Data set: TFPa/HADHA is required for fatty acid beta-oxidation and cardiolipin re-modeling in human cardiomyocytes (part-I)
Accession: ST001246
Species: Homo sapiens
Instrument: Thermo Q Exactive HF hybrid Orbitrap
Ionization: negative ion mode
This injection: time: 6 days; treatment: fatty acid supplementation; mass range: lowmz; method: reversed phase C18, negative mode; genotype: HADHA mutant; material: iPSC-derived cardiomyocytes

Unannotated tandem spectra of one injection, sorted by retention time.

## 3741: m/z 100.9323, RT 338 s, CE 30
[100.932 1.00];[89.284 0.02];[73.328 0.02];[90.763 0.02]

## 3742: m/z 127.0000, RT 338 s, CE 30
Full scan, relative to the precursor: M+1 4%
[106.921 1.00];[99.135 0.84];[85.062 0.82];[104.088 0.81];[119.872 0.77];
[76.057 0.77];[100.998 0.73];[124.069 0.72];[74.032 0.70];[107.888 0.70];
[89.908 0.70];[123.076 0.67];[83.948 0.67];[85.880 0.66];[105.003 0.65];
[112.969 0.64];[103.903 0.64];[101.978 0.62]

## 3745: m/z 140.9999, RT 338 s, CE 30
[83.906 1.00];[118.012 0.82]

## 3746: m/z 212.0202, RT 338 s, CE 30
[148.112 1.00];[146.096 0.49];[141.000 0.34];[92.049 0.33];[156.011 0.21];
[136.043 0.20];[134.027 0.05]

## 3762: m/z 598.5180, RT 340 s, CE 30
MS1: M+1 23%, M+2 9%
[538.528 1.00];[220.647 0.32];[508.340 0.28]

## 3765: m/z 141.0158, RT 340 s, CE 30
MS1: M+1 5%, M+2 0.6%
[141.019 1.00];[141.045 0.59]

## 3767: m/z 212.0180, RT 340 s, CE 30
[148.112 1.00];[146.096 0.45];[141.000 0.34];[92.049 0.33];[136.043 0.25];
[156.011 0.22]

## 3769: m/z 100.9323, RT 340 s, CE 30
[100.932 1.00];[75.747 0.02]

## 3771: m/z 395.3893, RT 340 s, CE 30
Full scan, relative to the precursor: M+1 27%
[395.389 1.00];[98.844 0.01];[98.852 0.01]

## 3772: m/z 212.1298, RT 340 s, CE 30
[148.112 1.00];[146.097 0.45];[141.001 0.31];[92.049 0.26];[136.043 0.22];
[156.012 0.20];[134.027 0.06]

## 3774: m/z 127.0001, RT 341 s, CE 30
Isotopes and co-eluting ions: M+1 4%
[94.726 1.00];[89.946 0.98];[76.029 0.94];[84.329 0.93];[74.590 0.85]

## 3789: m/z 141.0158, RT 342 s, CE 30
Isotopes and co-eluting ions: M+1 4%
[141.020 1.00];[96.566 0.55];[101.467 0.43]

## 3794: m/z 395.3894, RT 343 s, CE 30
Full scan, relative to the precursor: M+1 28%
[395.390 1.00];[98.853 0.01]

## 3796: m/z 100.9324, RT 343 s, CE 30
[100.932 1.00];[97.757 0.02];[96.631 0.02];[84.359 0.02]

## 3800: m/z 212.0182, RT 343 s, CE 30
[148.112 1.00];[146.097 0.46];[141.000 0.33];[92.049 0.30];[136.043 0.24];
[156.012 0.19];[134.027 0.06]

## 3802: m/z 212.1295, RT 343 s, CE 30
[148.112 1.00];[146.096 0.47];[92.049 0.30];[141.001 0.29];[156.011 0.24];
[136.043 0.23];[134.027 0.06]

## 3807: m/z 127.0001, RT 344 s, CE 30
[83.814 1.00];[91.372 0.98];[83.413 0.92]

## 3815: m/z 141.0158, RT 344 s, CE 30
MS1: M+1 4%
[141.020 1.00];[104.562 0.25];[89.407 0.21];[126.343 0.21];[84.292 0.21];
[70.858 0.19]

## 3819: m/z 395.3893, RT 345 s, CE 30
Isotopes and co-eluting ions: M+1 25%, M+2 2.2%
[395.390 1.00];[98.845 0.01];[98.853 0.01]

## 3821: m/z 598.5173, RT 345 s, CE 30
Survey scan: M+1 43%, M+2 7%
[538.523 1.00];[427.495 0.19];[280.266 0.19];[304.264 0.17];[304.231 0.15];
[93.074 0.15];[263.179 0.13];[267.843 0.12];[102.004 0.12]

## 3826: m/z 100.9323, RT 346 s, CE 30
[100.932 1.00];[89.613 0.03]

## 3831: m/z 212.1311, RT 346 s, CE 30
[148.112 1.00];[146.097 0.42];[92.049 0.28];[141.000 0.28];[136.043 0.24];
[156.011 0.18];[134.027 0.05]

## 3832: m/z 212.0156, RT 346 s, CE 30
[148.112 1.00];[146.097 0.49];[141.000 0.33];[92.049 0.31];[136.043 0.25];
[156.011 0.22];[212.012 0.07]

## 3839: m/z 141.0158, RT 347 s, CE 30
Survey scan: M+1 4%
[141.019 1.00];[92.168 0.47];[95.337 0.43]

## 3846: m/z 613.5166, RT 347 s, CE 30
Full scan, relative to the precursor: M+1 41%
[553.536 1.00];[481.299 0.45];[296.289 0.25];[304.259 0.21];[551.526 0.18];
[552.530 0.13];[277.059 0.12]

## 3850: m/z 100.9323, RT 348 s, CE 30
[100.932 1.00];[80.807 0.01]

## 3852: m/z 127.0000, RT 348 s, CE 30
[72.231 1.00];[73.300 0.79]

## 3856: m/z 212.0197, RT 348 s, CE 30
[148.112 1.00];[146.097 0.44];[92.049 0.30];[141.001 0.27];[156.011 0.19];
[136.043 0.18];[134.027 0.06]

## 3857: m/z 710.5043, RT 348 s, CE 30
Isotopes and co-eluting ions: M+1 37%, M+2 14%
[115.920 1.00];[158.975 0.41];[100.932 0.35]

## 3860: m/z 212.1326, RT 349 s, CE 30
[148.112 1.00];[146.096 0.45];[141.000 0.33];[92.049 0.33];[136.043 0.23];
[156.011 0.22];[134.027 0.07]

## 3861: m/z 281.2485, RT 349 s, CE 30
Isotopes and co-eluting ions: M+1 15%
[281.249 1.00];[252.111 0.01]

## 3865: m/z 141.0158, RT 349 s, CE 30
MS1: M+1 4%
[114.008 1.00];[77.590 0.85]

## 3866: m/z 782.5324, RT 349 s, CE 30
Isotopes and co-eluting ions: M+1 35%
[281.249 1.00];[700.529 0.59];[255.233 0.49];[436.283 0.06];[304.243 0.05];
[462.298 0.02];[281.284 0.02];[196.039 0.02]

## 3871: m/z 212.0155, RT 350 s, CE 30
[148.112 1.00];[146.097 0.43];[141.000 0.31];[92.049 0.27];[156.011 0.21];
[136.043 0.20];[134.027 0.06]

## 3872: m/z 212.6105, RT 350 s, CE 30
[148.112 1.00];[146.097 0.47];[141.000 0.38];[92.049 0.33];[136.043 0.25];
[156.012 0.23];[149.116 0.17];[147.100 0.08];[134.027 0.06]

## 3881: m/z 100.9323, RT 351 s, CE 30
[100.932 1.00];[88.428 0.01];[88.704 0.01]

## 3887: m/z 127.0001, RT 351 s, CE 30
[126.903 1.00]

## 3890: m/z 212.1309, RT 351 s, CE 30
[148.112 1.00];[146.096 0.47];[92.049 0.27];[141.000 0.26];[156.011 0.22];
[136.043 0.20]

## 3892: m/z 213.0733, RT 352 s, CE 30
[149.116 1.00];[147.100 0.43];[93.053 0.19];[142.004 0.16];[141.001 0.14];
[92.049 0.13];[136.043 0.12];[157.015 0.12];[156.011 0.08];[137.046 0.08]

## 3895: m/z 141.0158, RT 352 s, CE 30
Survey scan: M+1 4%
[141.019 1.00];[98.955 0.53];[84.172 0.38];[101.459 0.37]

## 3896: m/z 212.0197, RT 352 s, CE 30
[148.112 1.00];[146.097 0.42];[141.000 0.31];[92.049 0.30];[136.043 0.21];
[156.012 0.21]

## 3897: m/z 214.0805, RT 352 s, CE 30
[148.112 1.00];[146.096 0.47];[92.049 0.30];[142.996 0.28];[158.007 0.20];
[138.039 0.18];[150.119 0.12]

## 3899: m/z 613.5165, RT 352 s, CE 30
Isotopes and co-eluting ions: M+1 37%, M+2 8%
[481.299 1.00];[304.266 0.31];[480.299 0.28];[553.534 0.26];[273.141 0.24];
[227.252 0.23];[146.831 0.20];[110.895 0.20]

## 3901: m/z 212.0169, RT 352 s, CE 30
[148.112 1.00];[146.097 0.42];[141.001 0.28];[92.049 0.26];[156.011 0.21];
[136.043 0.19]

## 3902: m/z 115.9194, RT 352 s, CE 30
[115.920 1.00];[89.013 0.86];[99.925 0.24]

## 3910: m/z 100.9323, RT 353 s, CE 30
[100.932 1.00];[99.925 0.73]

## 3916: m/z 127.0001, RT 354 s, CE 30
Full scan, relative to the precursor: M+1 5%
[103.471 1.00];[74.229 0.95];[83.469 0.92]

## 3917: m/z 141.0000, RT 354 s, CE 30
[106.866 1.00];[81.088 0.79]

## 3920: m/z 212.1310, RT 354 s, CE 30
[148.112 1.00];[146.096 0.48];[92.049 0.29];[141.000 0.29];[136.042 0.24];
[156.012 0.18]

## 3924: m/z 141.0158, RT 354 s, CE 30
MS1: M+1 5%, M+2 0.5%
[141.019 1.00];[114.008 0.22];[82.417 0.19]

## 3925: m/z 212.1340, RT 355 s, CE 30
[148.112 1.00];[146.096 0.44];[141.000 0.31];[92.049 0.26];[136.043 0.22];
[156.012 0.20]

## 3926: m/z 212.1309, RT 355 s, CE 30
[148.112 1.00];[146.097 0.49];[141.001 0.29];[92.049 0.27];[136.043 0.20];
[156.012 0.19]

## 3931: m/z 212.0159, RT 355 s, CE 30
[148.112 1.00];[146.097 0.46];[141.001 0.33];[92.049 0.30];[136.043 0.23];
[156.011 0.21]

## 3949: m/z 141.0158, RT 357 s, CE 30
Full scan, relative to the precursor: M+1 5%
[141.020 1.00];[111.732 0.45];[133.772 0.43]

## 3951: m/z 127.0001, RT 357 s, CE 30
[103.901 1.00];[80.575 0.86];[93.613 0.86];[108.581 0.82]

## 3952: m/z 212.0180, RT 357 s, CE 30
[148.112 1.00];[146.097 0.46];[141.000 0.33];[92.049 0.27];[136.043 0.22];
[156.012 0.22]

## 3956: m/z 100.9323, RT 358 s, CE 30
[100.932 1.00];[83.154 0.02]

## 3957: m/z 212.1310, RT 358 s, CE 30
[148.112 1.00];[146.096 0.43];[92.049 0.28];[141.000 0.28];[136.043 0.23];
[156.012 0.20];[134.027 0.05]

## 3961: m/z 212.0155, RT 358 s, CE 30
[148.112 1.00];[146.097 0.47];[141.000 0.29];[92.049 0.28];[136.043 0.22];
[156.011 0.21];[212.014 0.07];[134.027 0.06]

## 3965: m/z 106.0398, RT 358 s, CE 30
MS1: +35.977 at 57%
[106.040 1.00]

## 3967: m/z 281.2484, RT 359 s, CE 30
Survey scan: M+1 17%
[281.249 1.00];[94.863 0.01]

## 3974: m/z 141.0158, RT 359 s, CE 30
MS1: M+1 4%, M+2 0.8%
[141.020 1.00];[133.054 0.64];[102.708 0.57];[97.230 0.55]

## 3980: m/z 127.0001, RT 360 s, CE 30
[115.066 1.00];[71.739 0.92]
